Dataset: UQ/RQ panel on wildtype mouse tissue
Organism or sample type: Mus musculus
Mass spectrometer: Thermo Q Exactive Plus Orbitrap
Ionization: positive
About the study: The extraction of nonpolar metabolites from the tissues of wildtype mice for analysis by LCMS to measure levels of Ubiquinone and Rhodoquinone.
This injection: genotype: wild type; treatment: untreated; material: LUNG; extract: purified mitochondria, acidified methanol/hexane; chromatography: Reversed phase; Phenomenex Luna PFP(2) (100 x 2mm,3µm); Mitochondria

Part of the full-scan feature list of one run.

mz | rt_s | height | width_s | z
886.702 | 347 | 2.6e4 | 8 | -
744.576 | 347 | 1.9e4 | 18 | -
975.768 | 347 | 1.8e4 | 4 | -
786.602 | 347 | 1.6e4 | 24 | -
863.631 | 347 | 1.6e4 | 6 | -
832.624 | 347 | 1.4e4 | 12 | -
720.730 | 348 | 3.0e4 | 22 | -
943.687 | 348 | 2.7e4 | 6 | -
882.769 | 348 | 2.5e4 | 12 | -
883.780 | 348 | 2.5e4 | 4 | -
700.553 | 348 | 2.3e4 | 9 | -
825.757 | 348 | 1.9e4 | 7 | -
601.466 | 348 | 1.6e4 | 8 | -
721.721 | 348 | 1.5e4 | 23 | -
792.753 | 349 | 2.4e4 | 20 | -
781.709 | 349 | 1.7e4 | 16 | -
804.739 | 349 | 1.6e4 | 10 | -
856.743 | 350 | 4.9e4 | 8 | 1
723.510 | 350 | 3.2e4 | 82 | -
838.762 | 350 | 2.9e4 | 9 | 1
661.498 | 350 | 2.5e4 | 9 | -
762.736 | 350 | 2.1e4 | 9 | -
820.777 | 350 | 1.9e4 | 6 | -
643.614 | 350 | 1.5e4 | 15 | -
834.779 | 350 | 1.5e4 | 12 | -
748.724 | 350 | 1.4e4 | 14 | -
885.703 | 350 | 3.1e4 | 17 | -
957.657 | 350 | 2.2e4 | 5 | -
877.665 | 350 | 1.7e4 | 6 | -
619.433 | 350 | 1.5e4 | 9 | -
972.800 | 351 | 2.5e4 | 8 | -
879.610 | 351 | 2.0e4 | 23 | -
977.757 | 351 | 1.6e4 | 5 | -
835.584 | 351 | 1.6e4 | 3 | -
601.512 | 351 | 1.5e4 | 4 | -
679.482 | 352 | 3.0e4 | 23 | -
830.737 | 352 | 3.0e4 | 4 | 1
932.822 | 352 | 1.5e4 | 5 | -
922.287 | 352 | 1.6e4 | 4 | 1
893.820 | 352 | 1.4e4 | 5 | -
622.438 | 352 | 1.3e4 | 26 | -
976.808 | 353 | 1.6e4 | 9 | -
610.612 | 353 | 4.8e4 | 9 | -
621.631 | 353 | 3.5e4 | 12 | 1
974.810 | 353 | 2.7e4 | 13 | -
748.550 | 353 | 2.4e4 | 95 | 1
661.506 | 353 | 2.2e4 | 27 | 1
790.757 | 353 | 1.8e4 | 30 | -
689.523 | 353 | 1.7e4 | 50 | -
911.716 | 354 | 3.8e4 | 12 | -
983.671 | 354 | 3.1e4 | 9 | 1
912.733 | 354 | 2.6e4 | 10 | -
793.598 | 354 | 2.6e4 | 36 | -
975.787 | 354 | 2.1e4 | 9 | -
889.662 | 355 | 4.9e4 | 9 | 1
885.710 | 355 | 3.5e4 | 7 | 1
665.584 | 355 | 3.2e4 | 9 | 1
880.782 | 355 | 2.3e4 | 17 | -
879.593 | 355 | 1.9e4 | 6 | -
909.775 | 355 | 1.8e4 | 3 | -
648.477 | 355 | 1.4e4 | 5 | -
859.679 | 355 | 1.3e4 | 13 | -
835.568 | 356 | 1.8e4 | 9 | -
838.756 | 356 | 1.7e4 | 8 | -
855.758 | 356 | 1.6e4 | 5 | -
908.803 | 356 | 2.9e4 | 6 | -
750.535 | 356 | 2.7e4 | 9 | -
939.739 | 356 | 2.4e4 | 7 | -
687.386 | 356 | 2.2e4 | 8 | -
848.792 | 356 | 2.1e4 | 20 | -
673.524 | 356 | 2.0e4 | 47 | -
764.559 | 356 | 1.7e4 | 28 | -
619.425 | 356 | 1.4e4 | 16 | -
862.670 | 357 | 3.2e4 | 6 | -
861.680 | 357 | 3.2e4 | 5 | -
732.556 | 357 | 2.9e4 | 98 | -
914.759 | 357 | 1.7e4 | 20 | -
854.752 | 357 | 1.7e4 | 8 | -
881.632 | 357 | 1.4e4 | 14 | -
776.577 | 358 | 1.9e4 | 25 | -
757.466 | 358 | 1.7e4 | 28 | -
666.674 | 358 | 1.5e4 | 12 | 1
688.524 | 358 | 4.1e4 | 250 | -
669.423 | 358 | 3.3e4 | 54 | -
847.770 | 358 | 2.5e4 | 7 | -
605.412 | 358 | 2.1e4 | 31 | -
601.465 | 358 | 1.6e4 | 6 | -
617.469 | 358 | 1.5e4 | 2 | -
660.670 | 359 | 3.0e4 | 10 | 1
713.444 | 359 | 2.7e4 | 42 | -
904.704 | 359 | 2.2e4 | 10 | -
879.766 | 359 | 1.9e4 | 8 | -
707.485 | 359 | 1.4e4 | 44 | -
925.805 | 359 | 4.4e4 | 6 | -
678.678 | 359 | 4.2e4 | 10 | 1
840.665 | 359 | 4.2e4 | 6 | 1
635.463 | 359 | 3.1e4 | 19 | 1
916.818 | 359 | 2.9e4 | 5 | -
710.512 | 359 | 2.7e4 | 58 | -
649.435 | 359 | 2.5e4 | 9 | -
929.735 | 359 | 2.1e4 | 4 | -
767.533 | 359 | 1.9e4 | 7 | -
854.748 | 359 | 1.5e4 | 12 | -
687.548 | 359 | 1.4e4 | 29 | -
869.716 | 360 | 4.7e4 | 7 | -
959.681 | 360 | 4.3e4 | 11 | 1
900.793 | 360 | 3.8e4 | 12 | -
907.646 | 360 | 3.5e4 | 12 | -
813.626 | 360 | 3.4e4 | 7 | -
814.636 | 360 | 2.9e4 | 16 | 1
660.493 | 360 | 2.7e4 | 203 | -
886.711 | 360 | 2.0e4 | 9 | -
909.655 | 360 | 1.9e4 | 9 | -
677.485 | 360 | 1.7e4 | 9 | -
858.666 | 360 | 1.6e4 | 7 | -
962.691 | 360 | 1.5e4 | 14 | -
811.563 | 360 | 1.5e4 | 34 | -
721.500 | 360 | 1.4e4 | 14 | -
880.615 | 360 | 1.4e4 | 18 | -
691.498 | 360 | 1.4e4 | 7 | -
978.849 | 360 | 1.4e4 | 6 | -
821.747 | 360 | 1.3e4 | 7 | -
797.664 | 361 | 4.2e4 | 7 | 1
940.792 | 361 | 1.6e4 | 6 | -
934.664 | 361 | 2.8e4 | 9 | -
935.669 | 363 | 2.9e4 | 4 | -
933.667 | 363 | 5.0e4 | 10 | -
873.773 | 363 | 4.8e4 | 11 | -
689.527 | 363 | 1.8e4 | 19 | -
767.705 | 363 | 1.5e4 | 7 | -
787.621 | 364 | 2.2e4 | 8 | -
766.695 | 364 | 1.9e4 | 6 | -
741.682 | 364 | 1.8e4 | 6 | -
836.589 | 364 | 1.7e4 | 41 | -
727.461 | 364 | 1.6e4 | 5 | -
941.743 | 364 | 1.6e4 | 9 | -
836.759 | 364 | 1.6e4 | 5 | -
643.516 | 364 | 1.6e4 | 66 | -
912.735 | 364 | 1.5e4 | 6 | -
853.743 | 365 | 2.5e4 | 9 | -
867.683 | 365 | 2.2e4 | 4 | -
874.793 | 365 | 2.1e4 | 3 | -
760.463 | 365 | 2.0e4 | 5 | 1
711.415 | 365 | 1.5e4 | 4 | 1
970.719 | 366 | 2.6e4 | 6 | -
835.577 | 366 | 2.2e4 | 20 | -
837.753 | 366 | 1.9e4 | 8 | 1
887.709 | 366 | 1.5e4 | 14 | -
642.512 | 367 | 3.5e4 | 21 | -
810.686 | 367 | 3.4e4 | 6 | -
869.715 | 367 | 3.0e4 | 15 | -
631.543 | 367 | 2.6e4 | 17 | -
892.819 | 367 | 2.3e4 | 3 | -
810.559 | 367 | 2.0e4 | 6 | -
918.842 | 367 | 2.0e4 | 4 | -
767.529 | 367 | 1.9e4 | 33 | -
649.439 | 367 | 1.8e4 | 12 | -
610.626 | 368 | 5.1e4 | 5 | -
611.616 | 368 | 2.1e4 | 22 | -
883.765 | 368 | 1.8e4 | 13 | -
727.473 | 368 | 1.8e4 | 10 | -
939.751 | 368 | 1.6e4 | 12 | -
832.631 | 368 | 1.5e4 | 15 | -
705.512 | 368 | 1.5e4 | 37 | -
890.804 | 368 | 1.8e4 | 7 | -
952.841 | 368 | 1.5e4 | 7 | -
785.606 | 368 | 1.4e4 | 5 | -
929.739 | 369 | 3.3e4 | 5 | -
725.683 | 369 | 2.3e4 | 12 | 1
937.725 | 369 | 1.9e4 | 12 | -
987.703 | 369 | 1.6e4 | 10 | -
853.762 | 369 | 1.4e4 | 4 | -
920.843 | 369 | 2.1e4 | 6 | -
937.713 | 369 | 1.6e4 | 6 | -
634.568 | 370 | 2.2e4 | 5 | 1
793.605 | 370 | 1.8e4 | 6 | -
757.467 | 370 | 1.7e4 | 14 | -
700.557 | 370 | 1.6e4 | 14 | -
617.467 | 370 | 1.5e4 | 7 | -
786.609 | 370 | 1.5e4 | 9 | -
940.790 | 370 | 1.5e4 | 4 | -
771.635 | 371 | 4.3e4 | 18 | -
892.833 | 371 | 4.1e4 | 5 | -
720.735 | 371 | 2.4e4 | 15 | -
635.457 | 371 | 2.4e4 | 4 | -
892.677 | 371 | 2.3e4 | 10 | -
893.823 | 371 | 2.2e4 | 7 | -
811.710 | 371 | 1.9e4 | 9 | -
995.731 | 371 | 1.5e4 | 7 | -
693.462 | 371 | 1.4e4 | 7 | -
974.816 | 371 | 4.0e4 | 9 | 1
642.501 | 371 | 2.5e4 | 4 | -
656.526 | 371 | 2.0e4 | 42 | -
726.452 | 371 | 1.9e4 | 4 | -
959.674 | 372 | 2.0e4 | 9 | -
894.815 | 372 | 1.7e4 | 6 | -
906.686 | 372 | 1.4e4 | 11 | -
735.546 | 372 | 1.4e4 | 6 | -
888.533 | 372 | 1.4e4 | 6 | 1
858.768 | 372 | 4.6e4 | 9 | 1
